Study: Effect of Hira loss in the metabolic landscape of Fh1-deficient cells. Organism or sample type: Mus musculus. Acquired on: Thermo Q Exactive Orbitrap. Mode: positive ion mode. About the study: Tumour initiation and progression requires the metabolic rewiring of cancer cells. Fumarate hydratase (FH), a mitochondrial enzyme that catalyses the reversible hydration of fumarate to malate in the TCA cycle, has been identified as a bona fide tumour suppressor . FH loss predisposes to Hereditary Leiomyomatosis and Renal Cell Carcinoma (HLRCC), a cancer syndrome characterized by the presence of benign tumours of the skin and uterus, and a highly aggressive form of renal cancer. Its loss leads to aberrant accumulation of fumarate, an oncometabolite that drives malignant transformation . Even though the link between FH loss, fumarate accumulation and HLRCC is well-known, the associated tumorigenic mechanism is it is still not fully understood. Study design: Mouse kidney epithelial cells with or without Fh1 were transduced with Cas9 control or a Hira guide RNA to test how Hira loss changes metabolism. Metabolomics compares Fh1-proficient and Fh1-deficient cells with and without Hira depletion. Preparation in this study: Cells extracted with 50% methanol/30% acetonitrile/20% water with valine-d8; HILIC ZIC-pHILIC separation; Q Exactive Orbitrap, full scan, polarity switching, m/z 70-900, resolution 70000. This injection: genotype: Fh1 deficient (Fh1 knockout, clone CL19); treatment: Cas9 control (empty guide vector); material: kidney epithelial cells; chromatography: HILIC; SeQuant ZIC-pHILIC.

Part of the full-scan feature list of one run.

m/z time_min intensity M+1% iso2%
786.598 5.51 2.2e5 - -
188.092 5.51 2.1e5 - -
214.253 5.51 1.9e5 - -
356.217 5.53 9.9e5 - -
446.083 5.53 8.4e5 10 27
336.180 5.53 5.7e5 - -
166.072 5.53 5.5e5 - -
280.121 5.53 5.3e5 - -
758.567 5.53 2.8e5 - -
521.285 5.53 2.5e5 - -
761.586 5.53 2.3e5 - -
174.149 5.53 2.2e5 - -
324.144 5.53 2.2e5 - -
366.210 5.53 2.0e5 - -
213.094 5.55 1.4e6 - -
270.148 5.55 7.6e5 12 -
396.168 5.55 7.5e5 - -
421.200 5.55 4.5e5 - -
160.116 5.55 3.1e5 - -
732.552 5.55 3.1e5 - -
193.095 5.55 2.8e5 - -
210.112 5.55 2.4e5 - -
275.258 5.55 2.1e5 - -
406.189 5.55 2.1e5 - -
156.077 5.55 2.0e5 - -
212.085 5.57 1.8e6 - -
118.082 5.57 1.5e6 - -
118.090 5.57 1.3e6 14 64
357.201 5.57 7.0e5 - -
438.178 5.57 4.8e5 - -
538.162 5.57 3.4e5 - -
430.254 5.57 3.1e5 - -
318.154 5.57 3.1e5 - -
615.260 5.57 2.9e5 - -
119.092 5.57 2.2e5 - -
339.620 5.57 2.2e5 - -
341.173 5.57 2.1e5 - -
507.208 5.57 2.0e5 - -
228.123 5.59 1.3e6 - -
118.081 5.59 5.5e5 - -
246.133 5.59 2.8e5 - -
118.077 5.59 2.0e5 - -
116.071 5.60 2.0e6 - -
195.088 5.60 7.5e5 - -
193.133 5.60 4.4e5 - -
505.274 5.60 2.2e5 - -
172.110 5.60 2.1e5 - -
506.223 5.60 1.9e5 - -
260.128 5.60 1.9e5 - -
357.220 5.60 1.9e5 - -
130.086 5.62 1.8e6 10 -
329.173 5.62 1.3e6 - -
444.086 5.62 8.4e5 - -
127.050 5.62 2.7e5 - -
212.115 5.62 2.2e5 - -
392.191 5.62 2.2e5 - -
358.233 5.62 2.0e5 - -
330.154 5.62 1.9e5 - -
167.163 5.64 2.1e6 - -
119.083 5.64 8.8e5 - -
81.045 5.64 8.1e5 - -
380.173 5.64 8.1e5 - -
96.081 5.64 5.6e5 - -
446.167 5.64 4.5e5 - -
136.087 5.64 3.1e5 - -
185.128 5.64 2.7e5 - -
177.087 5.64 2.5e5 - -
326.159 5.64 2.0e5 - -
505.221 5.66 7.2e5 - -
506.205 5.66 6.9e5 - -
79.125 5.66 6.0e5 - -
394.189 5.66 5.7e5 - -
127.133 5.66 3.7e5 - -
410.183 5.66 3.3e5 - -
224.128 5.66 2.8e5 - -
144.102 5.66 2.2e5 - -
352.142 5.66 2.0e5 - -
226.180 5.66 1.9e5 - -
392.173 5.66 1.9e5 - -
422.184 5.68 8.3e5 - -
336.147 5.68 5.5e5 - -
364.267 5.68 5.4e5 16 -
212.111 5.68 4.5e5 - -
430.206 5.68 2.3e5 - -
145.097 5.68 2.2e5 - -
420.168 5.68 2.2e5 - -
686.200 5.68 2.1e5 - -
103.125 5.68 1.9e5 - -
281.149 5.68 1.9e5 - -
394.352 5.68 1.9e5 - -
508.346 5.70 1.6e6 31 -
81.134 5.70 8.9e5 - -
126.141 5.70 7.6e5 - -
454.133 5.70 4.4e5 - -
98.984 5.70 3.9e5 - -
126.091 5.70 2.3e5 - -
168.166 5.70 2.1e5 - -
550.231 5.70 2.1e5 - -
211.108 5.70 2.1e5 - -
397.171 5.70 2.0e5 - -
172.116 5.72 1.9e6 - -
126.132 5.72 5.6e5 - -
196.080 5.72 4.1e5 - -
126.143 5.72 2.7e5 - -
365.252 5.72 2.6e5 - -
184.073 5.72 2.1e5 - -
251.175 5.74 2.0e5 - -
244.133 5.74 2.0e5 - -
137.115 5.74 1.9e5 - -
117.091 5.76 2.3e5 - -
212.103 5.78 1.6e6 - -
337.224 5.78 7.7e5 - -
384.179 5.78 7.4e5 - -
261.159 5.78 3.2e5 - -
198.113 5.78 3.2e5 - -
212.117 5.78 2.8e5 - -
212.122 5.78 2.6e5 - -
154.086 5.78 2.1e5 - -
302.159 5.78 2.0e5 - -
244.094 5.80 2.0e6 - -
452.137 5.80 4.3e5 - -
212.078 5.80 4.2e5 - -
217.107 5.80 4.0e5 - -
125.107 5.80 3.5e5 - -
758.219 5.80 2.7e5 - -
240.109 5.80 2.5e5 - -
206.140 5.80 2.4e5 - -
227.139 5.80 2.4e5 - -
102.068 5.80 2.2e5 - -
316.162 5.80 2.1e5 - -
106.086 5.80 2.0e5 - -
122.096 5.80 1.9e5 - -
115.095 5.80 1.9e5 - -
288.203 5.82 4.1e5 - -
170.117 5.82 2.7e5 - -
147.076 5.82 2.3e5 - -
94.065 5.82 2.1e5 - -
79.021 5.84 2.2e6 - -
405.199 5.84 4.0e5 - -
486.280 5.84 3.1e5 - -
286.201 5.86 4.1e5 - -
190.050 5.88 2.6e5 - -
126.103 5.88 2.5e5 - -
144.982 5.90 2.4e6 - -
88.076 5.90 1.8e6 - -
218.113 5.90 3.1e5 - -
130.050 5.90 1.9e5 - -
123.055 5.92 1.8e6 - -
70.065 5.92 1.7e6 - -
98.984 5.92 4.5e5 - -
258.153 5.92 2.5e5 - -
149.071 5.92 2.2e5 - -
372.065 5.92 2.2e5 - -
152.071 5.92 2.1e5 - -
344.034 5.94 4.6e5 - -
151.123 5.94 3.5e5 - -
200.173 5.94 2.4e5 - -
222.170 5.94 1.9e5 - -
171.149 5.96 6.3e5 - -
282.119 5.97 1.3e6 20 -
157.170 5.97 5.8e5 - -
212.112 5.97 2.9e5 - -
174.992 5.99 2.6e5 - -
116.079 6.01 2.6e5 - -
144.085 6.03 4.4e5 - -
224.185 6.03 3.1e5 - -
116.066 6.05 2.0e6 - -
116.076 6.05 7.8e5 - -
156.102 6.05 6.6e5 - -
168.113 6.05 3.1e5 - -
444.068 6.07 8.9e5 - -
116.064 6.07 3.9e5 - -
354.202 6.07 2.6e5 - -
157.097 6.09 2.1e6 10 -
117.068 6.09 1.1e6 - -
446.065 6.09 4.1e5 - -
116.080 6.09 2.5e5 - -
203.139 6.09 2.0e5 - -
116.074 6.11 1.7e6 15 85
98.984 6.11 4.2e5 - -
309.147 6.13 5.8e5 - -
231.133 6.13 5.7e5 - -
498.280 6.15 1.2e6 28 -
151.087 6.15 2.7e5 - -
308.196 6.15 2.2e5 - -
445.071 6.15 1.9e5 - -
113.107 6.17 5.5e5 - -
265.166 6.17 2.5e5 - -
230.117 6.17 2.0e5 - -
442.071 6.19 9.6e5 - -
118.122 6.19 7.3e5 - -
111.117 6.19 5.4e5 - -
355.186 6.19 3.4e5 - -
343.186 6.19 2.1e5 - -
116.057 6.19 1.9e5 - -
156.138 6.23 3.4e5 - -
126.074 6.23 2.5e5 - -
300.201 6.23 2.4e5 - -
294.133 6.23 2.1e5 - -
167.107 6.23 1.9e5 - -
